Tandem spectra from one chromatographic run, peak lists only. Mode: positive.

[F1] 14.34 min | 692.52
m/z	551.50	692.52	95.17	109.18	81.16	123.19	97.18	268.29	83.18	137.20	111.19	299.28	282.30	151.21	327.31
Int.	100	33	23	17	11	11	10	9	8	7	6	4	4	3	3

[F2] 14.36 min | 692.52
m/z	551.51	692.52	95.17	109.18	97.18	123.19	83.18	268.29	137.20	111.19	299.28	282.30	151.21
Int.	100	30	22	17	12	12	10	8	7	6	5	3	3

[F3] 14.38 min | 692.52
m/z	551.50	692.52	95.17	109.18	97.18	81.16	123.19	137.20	268.29	111.19	282.30	299.28	151.21
Int.	100	31	21	16	11	11	10	7	7	5	4	3	3

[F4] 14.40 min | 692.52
m/z	551.50	692.52	95.17	109.18	83.18	81.16	123.19	85.19	97.18	268.29	137.20	111.19	327.31	125.20	299.28	282.30	165.22
Int.	100	31	31	23	16	15	13	13	13	10	8	8	4	4	4	4	2

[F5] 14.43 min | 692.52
m/z	551.50	95.17	692.52	109.18	81.16	97.18	83.18	123.19	85.19	111.19	268.29	137.20	299.28	282.30	151.21	313.29	207.25
Int.	100	33	31	27	17	16	15	14	13	10	10	9	5	5	4	3	2

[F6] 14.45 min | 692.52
m/z	551.50	95.17	692.52	109.18	81.16	123.19	83.18	97.18	111.19	268.29	137.20	71.19	299.28	151.21	125.20	282.30	327.31	313.30	165.22	239.27
Int.	100	35	31	24	17	16	15	14	10	9	9	9	5	5	4	4	4	4	3	2

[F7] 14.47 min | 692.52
m/z	551.50	692.52	95.17	109.18	81.16	97.18	123.19	83.18	137.20	111.19	268.29	71.19	299.28	151.21	327.31	282.30
Int.	100	31	29	21	17	15	14	14	11	10	8	8	5	5	5	5

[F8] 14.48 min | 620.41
m/z	620.41	618.43	89.15
Int.	100	12	5

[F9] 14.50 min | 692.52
m/z	551.50	692.52	95.17	109.18	81.16	97.18	83.18	123.19	268.29	137.19	111.19	299.28	282.31	151.21
Int.	100	34	21	16	11	10	10	9	7	7	6	4	4	3

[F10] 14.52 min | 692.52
m/z	551.51	692.52	95.17	109.18	123.19	97.18	81.16	83.18	85.19	268.29	137.20	299.28	282.30	151.21
Int.	100	32	21	16	11	11	11	10	8	7	6	4	4	3

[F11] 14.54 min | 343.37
m/z	97.18	83.18	111.19	125.20	69.17	85.19	139.21	71.18	153.22
Int.	100	66	62	28	25	24	12	12	5

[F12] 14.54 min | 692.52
m/z	551.50	692.52	95.17	109.18	123.19	81.16	97.18	268.29	137.20	299.28	282.31
Int.	100	33	23	16	11	11	9	7	6	4	3

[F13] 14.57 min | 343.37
m/z	97.18	111.19	83.18	125.20	69.17	85.19	71.19	139.21	99.20	153.22	167.23	181.24	325.37
Int.	100	67	67	33	32	20	14	12	8	6	4	3	3

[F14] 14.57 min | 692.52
m/z	551.50	692.52	95.17	109.18	81.16	97.18	123.19	268.29	111.19	137.20	151.21	299.28	282.30
Int.	100	32	23	17	13	10	10	9	7	6	4	3	3

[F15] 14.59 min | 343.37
m/z	97.18	83.18	111.19	125.20	69.17	85.19	71.19	139.21	99.20	153.22	113.21	141.22	167.23	181.24	325.37
Int.	100	69	64	31	27	22	15	11	7	7	5	3	3	3	2

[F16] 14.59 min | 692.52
m/z	551.50	692.52	95.17	109.18	83.18	97.18	123.19	268.29	137.20	299.28	151.21	313.29
Int.	100	32	23	16	11	11	10	8	7	4	3	3

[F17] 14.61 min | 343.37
m/z	97.18	83.18	111.19	125.20	69.17	85.19	71.19	139.21	113.21	153.22	167.23	181.24	325.36
Int.	100	75	68	32	30	24	17	13	7	7	4	2	2

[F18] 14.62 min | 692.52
m/z	551.50	692.52	95.17	109.18	123.19	81.16	83.18	97.18	268.29	111.19	137.20	299.28	282.30
Int.	100	32	20	18	11	10	10	9	8	6	6	4	4

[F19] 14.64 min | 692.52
m/z	551.51	692.52	95.17	109.18	123.19	83.18	97.18	111.19	268.29	137.20	282.30	299.28
Int.	100	34	26	19	12	12	11	8	8	6	4	4

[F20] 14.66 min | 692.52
m/z	551.50	692.52	95.17	109.18	97.18	123.19	83.18	81.16	85.19	111.19	268.29	137.20	282.30	299.28	151.21	207.25	239.27
Int.	100	32	31	21	14	13	13	13	12	10	9	8	5	4	4	2	2

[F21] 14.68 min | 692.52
m/z	551.50	692.52	95.17	109.18	123.19	81.16	83.18	97.18	268.29	137.20	111.19	125.20	282.30	151.21	299.28	207.25
Int.	100	32	29	19	14	14	13	12	10	9	8	5	5	4	4	2

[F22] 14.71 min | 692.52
m/z	551.51	692.52	95.17	109.18	81.16	123.19	97.18	268.29	137.20	111.19	299.28	282.30	327.31	151.21
Int.	100	32	21	15	11	10	10	7	6	6	4	4	4	3

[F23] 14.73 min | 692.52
m/z	551.50	95.17	692.52	109.18	81.16	97.18	123.19	83.18	137.20	268.29	111.19	282.30	299.28	151.21	327.31	165.22	239.27
Int.	100	31	30	23	16	14	13	13	10	10	7	5	5	5	4	3	2

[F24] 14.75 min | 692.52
m/z	551.50	95.17	692.52	109.18	81.16	97.18	123.19	268.29	137.20	299.28
Int.	100	37	31	24	20	14	14	11	10	5

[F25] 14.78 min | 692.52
m/z	551.50	692.52	95.17	109.18	81.16	123.19	268.29	137.20	299.28	232.09
Int.	100	34	22	17	11	9	7	5	3	3

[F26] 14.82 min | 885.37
m/z	119.16	885.36	91.14	689.24	377.07	649.21	767.29	455.11	495.14	807.32	571.16	337.04	729.27	313.21
Int.	100	91	17	12	11	10	8	7	6	6	6	3	3	2

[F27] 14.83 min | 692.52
m/z	551.50	692.52	95.17	109.18	123.19	81.16	268.29	137.19
Int.	100	31	24	17	9	9	7	5

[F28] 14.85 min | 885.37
m/z	119.16	885.36	91.14	377.07	689.24	649.21	767.29	807.32	495.14	455.11	571.17	337.04	313.21	729.27	611.20
Int.	100	96	15	13	13	10	8	7	7	7	6	3	3	3	3

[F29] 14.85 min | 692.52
m/z	551.50	692.52	95.17	109.18	81.16	123.19	97.18	268.29	137.20
Int.	100	33	20	16	11	9	8	8	6

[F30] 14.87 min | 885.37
m/z	119.16	885.36	91.14	689.24	377.07	649.21	767.29	455.11	495.14	807.32	571.17	729.27	337.04	313.22
Int.	100	88	16	10	10	9	7	6	6	6	6	3	3	2

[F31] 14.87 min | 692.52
m/z	551.50	692.52	95.17	109.18	81.16	123.19	268.29	137.20	299.28
Int.	100	35	24	19	13	12	7	6	4

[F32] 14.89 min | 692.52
m/z	551.50	692.52	95.17	109.18	81.16	97.18	123.19	268.29	137.20	299.28	207.25
Int.	100	30	24	18	13	12	12	8	6	4	2

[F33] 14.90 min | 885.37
m/z	119.16	885.36	377.07	689.24	649.21	767.29	807.31	495.14	313.21
Int.	100	91	11	9	8	6	6	6	3

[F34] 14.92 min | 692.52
m/z	551.50	692.52	95.17	109.18	83.18	123.19	97.18	81.16	268.29	137.20	299.28	282.30	225.26
Int.	100	31	30	23	16	14	14	13	8	8	4	4	2

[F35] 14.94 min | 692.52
m/z	551.50	95.17	692.52	109.18	97.18	81.16	123.19	137.20	268.29	299.28	282.30	165.22
Int.	100	31	31	24	17	15	12	10	8	6	5	3

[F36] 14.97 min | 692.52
m/z	551.50	692.52	95.17	109.18	81.16	97.18	123.19	268.29	137.20	111.19	299.28
Int.	100	33	19	17	12	9	8	6	5	4	4

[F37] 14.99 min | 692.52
m/z	551.50	692.52	95.17	109.18	81.16	97.18	123.19	268.29	137.20	151.21	299.28	282.30
Int.	100	32	23	17	11	9	9	8	7	4	4	3

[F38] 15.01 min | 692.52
m/z	551.50	692.52	95.17	109.18	81.16	123.19	97.18	137.20	268.29	299.28	67.16	207.25
Int.	100	32	25	16	13	12	11	9	9	5	2	2

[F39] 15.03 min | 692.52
m/z	551.50	692.52	95.17	109.18	83.18	123.19	137.20	268.29	299.28	282.30
Int.	100	34	24	15	11	11	7	6	6	4

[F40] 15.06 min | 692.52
m/z	551.50	692.52	690.52	95.17	109.18	123.19	137.20	268.29	299.28
Int.	100	35	31	21	20	8	7	6	4

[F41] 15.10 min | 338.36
m/z	338.36	321.33	83.18	97.18	303.33	95.17	69.17	114.16	100.16	81.16	121.17	93.15	109.18	135.18	111.19	107.16	149.19	86.15	226.25	184.22	212.24	156.19	170.20	198.23	240.26	254.28	282.30	139.17
Int.	100	19	12	11	9	7	6	6	5	5	5	5	5	5	4	4	3	3	2	2	2	2	2	2	2	2	2	2

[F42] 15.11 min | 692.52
m/z	551.50	692.52	95.17	690.52	109.18	97.18	83.18	123.19	137.20	299.28	268.29
Int.	100	35	26	26	14	11	10	8	7	6	5

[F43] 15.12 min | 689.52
m/z	689.51	551.51	95.17	83.18
Int.	100	33	9	3

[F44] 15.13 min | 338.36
m/z	338.36	321.33	83.18	97.18	303.33	95.17	69.17	100.16	114.16	81.16	322.34	135.18	121.17	93.15	109.18	111.16	107.16	128.17	149.19	86.15	125.16	79.15	71.19	226.25	212.24	142.18	240.27	254.28
Int.	100	24	12	11	10	8	6	6	5	5	5	5	5	5	5	4	4	4	3	3	3	2	2	2	2	2	2	2

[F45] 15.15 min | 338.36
m/z	338.36	321.33	83.18	97.18	303.33	95.17	69.17	100.16	81.16	114.16	322.34	121.17	135.18	109.18	111.19	93.15	107.16	128.17	149.19	86.15	125.16	71.18	142.18	123.19	226.25	212.24	240.27	156.19
Int.	100	27	14	12	11	8	7	7	6	6	6	6	5	5	5	5	5	4	3	3	3	3	3	3	2	2	2	2

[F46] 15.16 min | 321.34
m/z	321.33	95.17	81.16	109.18	121.17	69.17	135.18
Int.	100	19	15	13	7	6	5

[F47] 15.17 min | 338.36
m/z	338.36	321.33	83.18	97.18	303.33	95.17	69.17	100.16	81.16	114.16	322.34	93.15	135.18	121.17	107.16	111.16	109.18	149.19	128.17	86.15	125.16	79.15	71.19	142.18	226.25	139.17	254.28	240.27
Int.	100	25	13	11	10	8	6	6	6	6	5	5	5	5	5	5	5	3	3	3	3	3	2	2	2	2	2	2

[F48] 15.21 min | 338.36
m/z	338.36	321.33	83.18	97.18	303.33	95.17	69.17	100.16	81.16	121.17	114.16	109.18	135.18	93.15	111.16	107.16	128.17	149.19	125.16	86.15	71.18	142.18	123.19	184.22	198.23	170.21	240.26	212.24
Int.	100	20	13	12	9	8	6	6	6	6	5	5	5	5	5	4	4	3	3	3	3	2	2	2	2	2	2	2

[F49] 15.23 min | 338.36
m/z	338.36	321.33	83.18	97.18	303.33	95.17	114.16	100.16	81.16	135.18	107.16	121.17	69.17	109.18	111.16	149.19	85.19	123.19	240.26	139.17	212.24	156.19	170.21	184.22	198.23	153.18	226.25	167.19
Int.	100	20	14	12	9	8	7	6	6	6	5	5	5	5	5	4	3	3	2	2	2	2	2	2	2	2	2	1

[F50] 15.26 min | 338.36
m/z	338.36	321.33	83.18	97.18	303.33	95.17	100.16	69.17	114.16	81.16	109.18	135.18	149.19	85.19	125.16	139.17	163.20	198.23	184.22	254.28	212.24	170.21	240.26	282.30	226.25	153.18
Int.	100	20	14	13	8	8	7	6	6	6	6	5	4	3	3	2	2	2	2	2	2	2	2	2	2	1

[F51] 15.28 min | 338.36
m/z	338.36	321.33	83.18	97.18	95.17	303.33	69.17	81.16	100.16	121.17	109.18	135.18	86.15	149.19	125.16	170.21	226.25	156.19	198.23	184.22	254.28	212.24	139.17	240.27
Int.	100	19	14	13	8	7	7	6	6	6	5	4	3	3	3	2	2	2	2	2	2	2	2	1

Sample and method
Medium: R5A
Method: positive mode LC-MS/MS
Time: 12 days
Strain: SCSIO 001680 (strain 63)
Run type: medium control
Material: culture supernatant and cell pellet extract
Study: Streptomyces sp. SCSIO 001680 associated with nudibranch
